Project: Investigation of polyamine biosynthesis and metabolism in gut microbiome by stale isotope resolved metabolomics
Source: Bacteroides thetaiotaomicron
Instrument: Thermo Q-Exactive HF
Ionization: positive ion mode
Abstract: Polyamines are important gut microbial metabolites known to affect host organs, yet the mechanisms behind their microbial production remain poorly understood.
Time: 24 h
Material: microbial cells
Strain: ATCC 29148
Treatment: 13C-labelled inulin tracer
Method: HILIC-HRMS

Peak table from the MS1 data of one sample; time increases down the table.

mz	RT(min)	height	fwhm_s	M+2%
82.0534	9.10	2.7e5	7	-
394.6981	9.13	6.2e5	18	-
514.2435	9.13	5.8e5	13	-
138.1025	9.13	5.4e5	26	-
130.1591	9.14	3.4e6	41	-
245.1064	9.14	8.1e5	15	-
205.1183	9.14	7.2e5	21	-
295.1134	9.14	4.8e5	19	-
357.1875	9.14	4.0e5	19	-
348.0701	9.14	2.6e5	18	-
134.0810	9.15	5.7e5	15	-
156.0706	9.15	4.2e5	3	-
132.0708	9.15	3.6e5	14	-
402.2343	9.15	3.4e5	19	-
229.0879	9.15	2.5e5	14	-
150.0646	9.16	3.3e5	6	-
427.7091	9.17	1.1e6	19	-
133.0739	9.17	6.4e5	18	-
92.0596	9.18	7.3e5	16	-
91.0525	9.18	6.7e5	16	-
526.2618	9.18	3.8e5	18	-
132.0719	9.19	4.6e5	8	-
110.0716	9.21	2.3e6	6	-
90.1038	9.21	1.0e6	5	-
90.0077	9.21	4.3e5	6	-
93.0654	9.21	2.9e5	16	-
89.8085	9.21	2.9e5	12	-
90.3033	9.21	2.8e5	4	-
90.0063	9.22	9.6e5	3	-
90.1050	9.22	6.2e5	5	-
89.9964	9.22	3.0e5	10	-
514.7446	9.22	2.5e5	19	-
147.9569	9.22	2.5e5	5	-
501.2267	9.23	3.7e5	14	-
87.0445	9.24	7.4e5	6	-
304.8688	9.25	2.8e5	5	-
347.1558	9.26	1.5e6	15	-
84.0449	9.26	1.5e6	12	-
664.1158	9.26	1.0e6	17	-
90.0590	9.26	8.1e5	12	-
348.1400	9.26	7.1e5	15	-
719.3242	9.26	5.2e5	19	-
417.2452	9.26	4.6e5	15	-
428.7119	9.26	2.6e5	15	-
268.1025	9.28	5.8e5	16	-
148.0533	9.28	2.7e5	12	-
287.1711	9.29	3.0e5	14	-
87.0445	9.30	1.4e6	3	-
333.0632	9.30	7.7e5	16	-
230.1326	9.30	6.3e5	19	-
220.0814	9.30	2.8e5	20	-
217.1294	9.30	3.0e6	16	-
259.0923	9.30	2.3e6	15	-
479.8855	9.30	3.0e5	15	-
718.8228	9.31	6.1e5	22	-
297.1080	9.31	3.2e5	20	-
123.0554	9.32	5.9e5	19	-
83.0609	9.32	5.2e5	19	-
246.1447	9.32	2.5e5	18	-
332.5615	9.34	2.9e6	16	-
118.0864	9.34	2.4e6	6	-
479.5512	9.34	3.9e5	15	-
446.1873	9.34	2.8e5	13	-
189.1233	9.35	1.6e6	16	-
84.0449	9.35	1.6e6	6	-
408.2338	9.35	3.3e5	17	-
136.0618	9.35	3.1e5	18	-
470.7370	9.36	2.1e6	18	-
134.0448	9.36	6.2e5	6	-
133.0608	9.38	1.3e6	4	-
212.0045	9.39	2.2e6	17	-
190.0710	9.39	8.0e5	19	-
317.1928	9.39	4.7e5	14	-
374.1650	9.39	3.0e5	11	-
233.1131	9.39	2.8e5	14	-
416.2249	9.40	1.8e6	15	-
306.6679	9.40	3.7e5	17	-
387.1983	9.40	2.9e5	16	-
329.1816	9.40	2.9e5	18	-
208.6162	9.41	1.6e6	14	-
543.9139	9.41	5.3e5	8	-
286.6559	9.43	4.3e5	15	-
148.0551	9.44	7.9e5	7	-
148.0794	9.44	4.1e5	12	-
269.0259	9.45	2.9e5	15	-
134.0448	9.49	2.6e6	7	-
84.0449	9.49	2.1e6	6	-
133.0608	9.50	2.7e6	12	-
570.2991	9.50	6.3e5	16	-
373.1714	9.50	5.2e5	22	-
202.6105	9.50	4.5e5	12	-
306.1664	9.52	1.6e6	15	-
104.0748	9.52	7.3e5	8	-
539.2654	9.52	5.9e5	20	-
173.0921	9.52	3.3e5	10	-
245.0767	9.53	1.3e6	15	-
289.1868	9.53	6.7e5	15	-
434.7170	9.53	6.4e5	8	-
104.0098	9.53	4.9e5	4	-
153.0771	9.53	3.3e5	17	-
225.1232	9.53	3.1e5	14	-
84.0449	9.54	2.7e6	5	-
175.1077	9.54	1.6e6	15	-
118.1229	9.54	1.3e6	21	-
104.1313	9.54	7.2e5	4	-
647.6399	9.54	4.2e5	13	-
149.0575	9.54	3.3e5	12	-
104.0733	9.55	1.8e6	5	-
304.1612	9.55	7.8e5	13	-
413.7625	9.55	6.0e5	49	-
315.2024	9.55	4.8e5	13	-
404.2134	9.55	3.9e5	14	-
428.2007	9.55	3.7e5	14	-
319.1973	9.55	3.6e5	20	-
301.1392	9.57	6.2e5	17	-
118.0865	9.58	3.3e6	3	-
102.0553	9.58	1.8e6	19	-
647.3055	9.58	4.9e5	12	-
104.0667	9.60	1.2e6	9	-
304.8688	9.60	2.9e5	7	-
304.8737	9.61	3.4e5	9	-
104.0114	9.63	6.0e5	3	-
104.1440	9.63	5.3e5	3	-
103.9966	9.63	3.8e5	2	-
69.0341	9.64	2.5e6	9	-
262.1033	9.64	3.8e5	19	-
104.0730	9.65	2.7e6	2	-
201.0868	9.65	6.2e5	14	-
103.9527	9.65	4.1e5	6	-
363.1505	9.65	2.6e5	34	-
205.0818	9.67	1.2e6	23	-
160.1080	9.67	1.1e6	16	-
314.0359	9.67	8.8e5	20	-
429.2453	9.67	3.0e5	17	-
104.0670	9.68	1.6e6	8	-
276.1562	9.68	4.7e5	21	-
504.2483	9.68	4.3e5	12	-
104.0621	9.68	3.1e5	11	-
490.1761	9.68	3.0e5	12	-
647.9729	9.68	2.8e5	18	-
268.1279	9.68	2.6e5	11	-
104.0671	9.69	2.1e6	9	-
104.1310	9.69	1.8e6	4	-
104.0114	9.69	7.6e5	10	-
248.1128	9.69	4.5e5	16	-
87.0411	9.69	3.2e5	10	-
87.0906	9.69	3.1e5	4	-
267.1266	9.72	1.2e6	18	-
103.7642	9.72	6.1e5	14	-
104.3789	9.72	5.5e5	14	-
68.0501	9.73	7.4e5	19	-
128.0707	9.73	3.2e5	24	-
105.0680	9.74	1.2e6	22	-
406.2060	9.74	6.4e5	16	-
105.0774	9.74	3.9e5	6	-
80.0501	9.75	5.1e5	19	-
441.4048	9.76	1.7e6	30	-
358.2081	9.76	9.4e5	17	-
284.6579	9.76	4.2e5	13	-
104.0739	9.77	2.8e6	8	-
207.1339	9.77	4.2e5	14	-
279.6474	9.77	2.9e5	14	-
104.0786	9.78	4.6e5	5	-
285.1191	9.78	4.2e5	24	-
87.0477	9.78	2.8e5	7	-
106.0502	9.80	1.9e6	4	-
271.1286	9.80	1.1e6	18	-
446.1867	9.80	9.7e5	14	-
270.0099	9.80	8.8e5	16	-
246.1162	9.80	6.4e5	17	-
342.1393	9.80	5.4e5	14	-
105.0774	9.80	5.2e5	5	-
101.0600	9.80	5.0e5	8	-
417.2452	9.80	2.9e5	17	-
386.2029	9.80	2.6e5	12	-
239.9993	9.81	8.9e5	19	-
108.0844	9.81	6.3e5	23	-
104.0796	9.81	2.6e5	10	-
119.0898	9.82	5.4e5	17	-
76.0399	9.83	1.6e6	4	-
122.5866	9.84	2.0e6	8	-
104.1310	9.84	1.6e6	5	-
288.1552	9.84	1.3e6	18	-
310.1758	9.84	8.8e5	18	-
104.1446	9.84	4.9e5	9	-
285.1596	9.84	2.7e5	8	-
415.1933	9.84	2.7e5	17	-
306.1293	9.84	2.7e5	42	-
104.0669	9.84	2.2e6	5	-
104.0671	9.84	1.7e6	11	-
104.0100	9.84	1.5e6	5	-
476.1607	9.86	2.9e5	20	-
101.0600	9.87	5.5e5	13	-
216.0631	9.87	2.9e6	18	-
122.5866	9.87	2.2e6	8	-
310.1130	9.87	6.6e5	17	-
104.1453	9.87	3.7e5	8	-
87.0417	9.87	2.7e5	5	-
383.6954	9.89	4.6e5	20	-
228.1170	9.89	4.3e5	17	-
562.2631	9.89	3.8e5	7	-
258.1560	9.89	2.6e5	15	-
104.0745	9.90	1.2e6	7	-
315.1579	9.90	1.1e6	33	-
103.9976	9.90	5.8e5	6	-
332.5614	9.90	4.6e5	12	-
249.1080	9.91	1.1e6	22	-
338.1819	9.91	5.4e5	17	-
480.2247	9.91	4.7e5	11	-
532.2723	9.91	4.4e5	15	-
123.0882	9.91	3.6e5	14	-
336.1398	9.91	3.5e5	18	-
87.0467	9.91	3.4e5	4	-
104.0751	9.92	1.3e6	7	-
165.1386	9.92	6.3e5	26	-
86.0633	9.92	3.2e5	7	-
88.0398	9.95	1.1e6	16	-
88.0479	9.95	1.0e6	5	-
245.1688	9.95	1.0e6	24	-
60.0451	9.95	6.1e5	16	-
104.0765	9.95	5.6e5	9	-
473.7147	9.95	3.4e5	14	-
104.3790	9.95	3.0e5	11	-
384.1969	9.95	2.6e5	15	-
561.7620	9.96	4.6e5	15	-
308.1582	9.97	3.2e5	5	-
271.1035	9.97	2.9e5	14	-
233.1243	9.98	1.9e6	19	-
175.1077	9.98	1.7e6	15	-
276.1189	9.98	1.4e6	27	-
316.1614	9.98	1.1e6	14	-
303.1773	9.98	8.8e5	16	-
116.0344	9.98	7.1e5	17	-
104.1312	9.98	5.6e5	3	-
303.1298	9.98	3.7e5	14	-
260.1352	9.98	3.0e5	13	-
415.2295	9.99	1.6e6	14	-
137.0911	10.00	7.0e5	17	-
418.1554	10.01	3.4e5	13	-
416.2333	10.01	3.1e5	11	-
414.2093	10.02	3.9e5	11	-
607.7729	10.02	3.8e5	14	-
276.1665	10.05	2.0e6	14	-
413.3734	10.05	5.0e5	14	-
376.1712	10.05	4.8e5	16	-
406.6799	10.05	2.6e5	13	-
231.0974	10.06	1.6e6	15	-
192.0324	10.06	6.7e5	18	-
325.1616	10.06	5.2e5	17	-
392.7245	10.06	4.9e5	16	-
182.0447	10.06	4.8e5	14	-
208.1185	10.06	3.8e5	12	-
345.1767	10.06	2.7e5	30	-
104.1312	10.08	3.5e5	7	-
416.6967	10.09	3.8e5	14	-
329.5343	10.09	3.0e5	5	-
292.1501	10.09	2.6e5	13	-
173.0209	10.10	1.4e6	15	-
175.1189	10.11	9.4e5	20	-
472.2511	10.11	6.2e5	16	-
373.1827	10.11	5.2e5	17	-
430.1985	10.11	4.3e5	15	-
318.1294	10.11	2.9e5	21	-
98.9846	10.11	2.7e5	16	-
249.1637	10.12	4.7e5	32	-
329.2109	10.12	4.5e5	9	-
371.1794	10.12	3.6e5	14	-
113.0712	10.13	9.5e5	6	-
347.1922	10.13	5.4e5	18	-
333.1878	10.13	2.9e5	20	-
275.1711	10.14	6.0e5	24	-
185.0766	10.14	3.4e5	26	-
401.6880	10.14	3.1e5	15	-
165.5987	10.15	4.5e5	15	-
456.7117	10.15	2.7e5	19	-
315.1664	10.15	2.6e5	14	-
489.1143	10.15	2.6e5	14	-
76.0399	10.17	2.6e6	6	-
106.0502	10.17	1.7e6	3	-
113.0712	10.18	1.1e6	4	-
177.1001	10.18	7.8e5	14	-
131.0816	10.18	7.4e5	39	-
116.0708	10.18	6.7e5	36	-
258.1098	10.18	5.9e5	9	-
178.1071	10.18	4.1e5	23	-
351.1983	10.18	4.0e5	12	-
290.1455	10.18	3.4e5	18	-
147.1128	10.18	2.5e5	23	-
416.1953	10.19	6.6e5	17	-
274.1508	10.19	4.7e5	23	-
497.2645	10.19	4.6e5	20	-
114.0552	10.19	2.8e5	16	-
130.1591	10.22	1.1e6	51	-
247.1288	10.22	5.2e5	15	-
360.1985	10.22	3.0e5	21	-
477.2187	10.22	2.7e5	13	-
275.1347	10.23	3.1e6	14	-
359.1558	10.23	2.0e6	17	-
259.1400	10.23	1.5e6	15	-
287.6450	10.23	3.5e5	17	-
247.1528	10.23	3.3e5	13	-
393.2453	10.23	3.0e5	10	-
212.0665	10.23	2.9e5	14	-
331.8453	10.23	2.8e5	14	-
176.0957	10.23	2.8e5	11	-
331.1499	10.23	2.6e5	13	-
74.0970	10.24	4.0e5	89	-
325.1129	10.24	2.8e5	29	-
118.0865	10.25	3.1e6	5	-
418.1443	10.26	4.2e5	14	-
176.0945	10.26	3.7e5	14	-
306.6584	10.27	5.8e5	18	-
216.1216	10.27	2.6e5	18	-
214.1187	10.28	3.1e5	16	-
191.0662	10.29	8.5e5	17	-
262.1396	10.29	3.8e5	18	-
522.5997	10.29	2.9e5	5	-
608.0884	10.29	2.7e5	12	-
120.0657	10.30	6.8e5	34	-
161.0920	10.30	3.8e5	18	-
136.5895	10.32	1.5e6	7	-
333.1767	10.33	9.5e5	16	-
142.5895	10.33	5.0e5	13	-
204.0979	10.33	2.7e5	32	-
490.2139	10.34	3.1e5	13	-
314.6557	10.35	2.7e5	13	-
106.0866	10.36	1.1e6	8	-
284.1715	10.36	7.3e5	21	-
76.0399	10.36	5.7e5	11	-
103.1314	10.36	5.4e5	147	-
522.2652	10.36	3.9e5	18	-
148.0968	10.36	3.5e5	25	-
577.7566	10.36	3.3e5	26	-
291.1661	10.36	2.9e5	29	-
306.1854	10.36	2.8e5	16	-
343.1726	10.37	1.3e6	18	-
314.1638	10.37	2.9e5	22	-
335.1923	10.37	2.6e5	24	-
105.0702	10.40	5.2e5	13	-
195.1491	10.40	4.0e5	26	-
244.1291	10.41	1.8e6	15	-
317.1817	10.41	1.1e6	16	-
159.0945	10.41	5.8e5	15	-
277.1394	10.42	3.0e5	16	-
106.0865	10.43	1.3e6	3	-
118.0864	10.44	2.9e6	3	-
134.0812	10.44	2.5e5	21	-
235.0923	10.45	2.7e6	16	-
305.1817	10.45	2.1e6	16	-
284.0255	10.45	1.8e6	19	-
242.1246	10.45	8.5e5	15	-
122.0966	10.45	8.2e5	26	-
234.0430	10.45	5.7e5	17	-
105.0702	10.45	4.7e5	4	-
408.2087	10.45	3.2e5	19	-
292.1137	10.45	3.0e5	17	-
577.2457	10.45	2.7e5	16	-
179.6078	10.46	6.3e5	17	-
259.1481	10.46	3.0e5	15	-
118.0864	10.48	2.8e6	2	-
358.2081	10.49	5.4e5	17	-
185.1158	10.50	3.6e5	20	-
258.1447	10.51	2.8e6	14	-
235.0382	10.51	1.7e6	16	-
232.1291	10.51	6.4e5	14	-
105.0702	10.51	4.5e5	4	-
269.1858	10.51	2.8e5	26	-
492.2485	10.53	4.3e5	16	-
260.1715	10.53	3.4e5	14	-
445.5648	10.53	3.1e5	14	-
472.2134	10.53	2.7e5	17	-
118.0864	10.57	3.0e6	7	-
386.2144	10.58	1.7e6	12	-
171.1127	10.58	1.3e6	38	-
262.1032	10.58	7.5e5	32	-
294.6403	10.58	6.8e5	16	-
396.3946	10.58	5.1e5	44	-
303.1773	10.58	4.3e5	15	-
260.1359	10.58	3.6e5	17	-
213.6139	10.58	3.5e5	21	-
222.6135	10.58	3.2e5	14	-
341.2181	10.58	3.0e5	14	-
242.1498	10.58	2.7e5	18	-
59.0611	10.59	1.8e6	36	-
172.0716	10.61	9.8e5	16	-
185.1032	10.61	3.0e5	25	-
522.2026	10.62	2.8e6	39	-
540.2630	10.62	1.4e6	14	-
399.1443	10.62	1.3e6	12	-
221.0768	10.62	1.0e6	17	-
539.2597	10.62	5.1e5	14	-
428.1760	10.62	3.7e5	14	-
387.2180	10.62	2.8e5	12	-
162.0760	10.65	1.0e6	28	-
118.0865	10.66	2.6e6	3	-
380.2025	10.66	5.9e5	12	-
523.2060	10.66	5.7e5	38	-
289.1616	10.66	4.5e5	18	-
261.1556	10.66	4.1e5	21	-
394.2068	10.66	2.8e5	8	-
